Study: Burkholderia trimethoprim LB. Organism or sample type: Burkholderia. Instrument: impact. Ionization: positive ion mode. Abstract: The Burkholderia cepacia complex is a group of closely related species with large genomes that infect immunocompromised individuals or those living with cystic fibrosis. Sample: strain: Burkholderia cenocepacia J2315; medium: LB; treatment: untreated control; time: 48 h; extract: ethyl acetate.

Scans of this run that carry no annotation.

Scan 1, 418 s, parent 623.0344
623.0323 <999>,
169.1338 <316>

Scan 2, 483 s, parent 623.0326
623.0320 <999>,
540.0051 <811>,
393.9700 <428>

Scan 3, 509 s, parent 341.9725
341.9727 <83>,
283.1049 <163>,
282.1025 <999>,
281.0939 <47>

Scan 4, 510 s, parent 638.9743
321.9866 <111>,
320.9932 <113>,
319.9901 <999>,
279.9761 <51>,
277.9792 <386>,
262.9562 <96>

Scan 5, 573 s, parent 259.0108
259.0114 <118>,
242.9841 <121>,
212.0010 <104>,
211.0071 <118>,
210.0043 <999>,
208.9963 <57>,
182.0088 <60>,
132.1020 <46>

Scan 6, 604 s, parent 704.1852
291.9761 <123>,
290.9814 <135>,
289.9797 <999>,
119.0857 <63>

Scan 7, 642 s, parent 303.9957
303.9950 <999>,
273.9480 <130>,
256.9989 <130>,
255.9920 <250>,
254.9847 <200>,
253.9753 <55>,
241.9781 <84>,
224.0184 <71>,
223.0107 <74>,
222.0050 <197>

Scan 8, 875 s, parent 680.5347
516.3993 <41>,
515.8973 <112>,
515.3953 <167>,
354.2689 <195>,
353.2658 <999>,
351.2603 <31>,
350.7592 <144>,
350.2577 <337>,
231.1423 <71>

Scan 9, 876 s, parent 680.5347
516.3995 <32>,
515.8974 <101>,
515.3963 <159>,
354.2697 <195>,
353.2658 <999>,
351.2612 <35>,
350.7597 <139>,
350.2579 <310>,
231.1426 <64>

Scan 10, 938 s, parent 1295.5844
1295.5839 <635>,
1293.5879 <27>,
1293.0819 <38>,
978.9379 <47>,
978.4375 <126>,
977.9363 <165>,
977.4337 <183>,
661.2921 <65>,
660.2896 <353>,
659.7892 <26>,
659.2859 <999>

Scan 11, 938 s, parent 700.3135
665.7840 <22>,
661.2902 <61>,
660.2893 <346>,
659.2864 <999>,
564.5063 <24>,
563.5026 <351>,
313.2730 <21>,
294.2799 <38>,
239.2381 <26>,
135.1161 <24>,
121.0999 <24>,
109.1015 <43>,
97.1006 <24>,
95.0852 <63>,
83.0856 <26>,
81.0696 <23>

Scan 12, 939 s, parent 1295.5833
1295.5847 <548>,
1293.5798 <64>,
1293.0767 <80>,
1292.5771 <41>,
978.9418 <49>,
978.4384 <91>,
977.9377 <183>,
977.4354 <160>,
974.9295 <22>,
661.2936 <68>,
660.2902 <350>,
659.7889 <25>,
659.2873 <999>

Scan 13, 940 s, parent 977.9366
977.9390 <943>,
975.9327 <72>,
975.4324 <140>,
974.9284 <171>,
974.4288 <81>,
661.2928 <79>,
660.2900 <368>,
659.2863 <999>,
637.3022 <24>

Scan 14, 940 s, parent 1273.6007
1273.6040 <500>,
639.3124 <63>,
638.3093 <335>,
637.3056 <999>,
582.2465 <39>,
581.2432 <141>

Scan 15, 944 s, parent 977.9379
977.9383 <855>,
974.9329 <24>,
661.2940 <80>,
660.2913 <334>,
659.2876 <999>

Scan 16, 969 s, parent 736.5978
564.5067 <29>,
563.5034 <76>,
558.4463 <30>,
557.9438 <80>,
557.4418 <118>,
382.3006 <188>,
381.2971 <999>,
379.2914 <29>,
378.7911 <101>,
378.2888 <185>,
245.1585 <24>

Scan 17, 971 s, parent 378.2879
378.2877 <999>,
359.2469 <95>,
341.2380 <218>,
323.2245 <184>,
245.1588 <53>,
223.0489 <94>,
149.0119 <79>,
131.0010 <295>,
112.0278 <174>

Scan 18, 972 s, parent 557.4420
557.4413 <999>,
415.2724 <241>,
379.2916 <137>,
378.7897 <490>,
378.2881 <962>,
359.2467 <96>,
341.2389 <121>,
323.2259 <154>,
254.1616 <98>,
245.1583 <744>,
223.0490 <306>,
131.0010 <102>,
121.0328 <54>,
112.0275 <311>,
85.1009 <85>

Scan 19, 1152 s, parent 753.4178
753.4200 <999>,
164.0085 <49>

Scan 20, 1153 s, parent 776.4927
776.4930 <228>,
732.4373 <36>,
731.4351 <64>,
221.1033 <20>,
205.1067 <31>,
135.0799 <33>,
133.0649 <57>,
129.0543 <57>,
120.0891 <71>,
119.0855 <999>,
111.0440 <72>,
95.0492 <23>,
91.0540 <48>,
83.0495 <28>

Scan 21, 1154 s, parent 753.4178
753.4188 <999>,
164.0092 <38>,
120.9661 <50>,
101.0709 <50>

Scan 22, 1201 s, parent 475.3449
475.3453 <690>,
305.1414 <78>,
283.0836 <103>,
267.0898 <146>,
265.0759 <97>,
249.0789 <275>,
227.0213 <101>,
211.0284 <160>,
210.0129 <70>,
209.0117 <200>,
207.0337 <81>,
195.0130 <83>,
194.0168 <210>,
193.0165 <999>,
166.9641 <144>,
152.9489 <117>,
150.9691 <250>,
136.9538 <140>

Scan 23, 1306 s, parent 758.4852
758.4796 <173>,
714.4315 <68>,
713.4244 <168>,
133.0647 <54>,
120.0888 <89>,
119.0856 <999>

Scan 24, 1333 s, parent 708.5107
708.5121 <884>,
665.4611 <56>,
664.4568 <250>,
663.4529 <646>,
608.3939 <66>,
607.3923 <144>,
552.3319 <148>,
551.3289 <497>,
497.2743 <45>,
496.2708 <310>,
495.2669 <999>,
440.2066 <67>,
439.2033 <293>,
383.1403 <43>,
115.0870 <49>

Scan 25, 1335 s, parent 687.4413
687.4440 <147>,
685.4371 <999>

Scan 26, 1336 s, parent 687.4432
687.4420 <115>,
685.4360 <999>
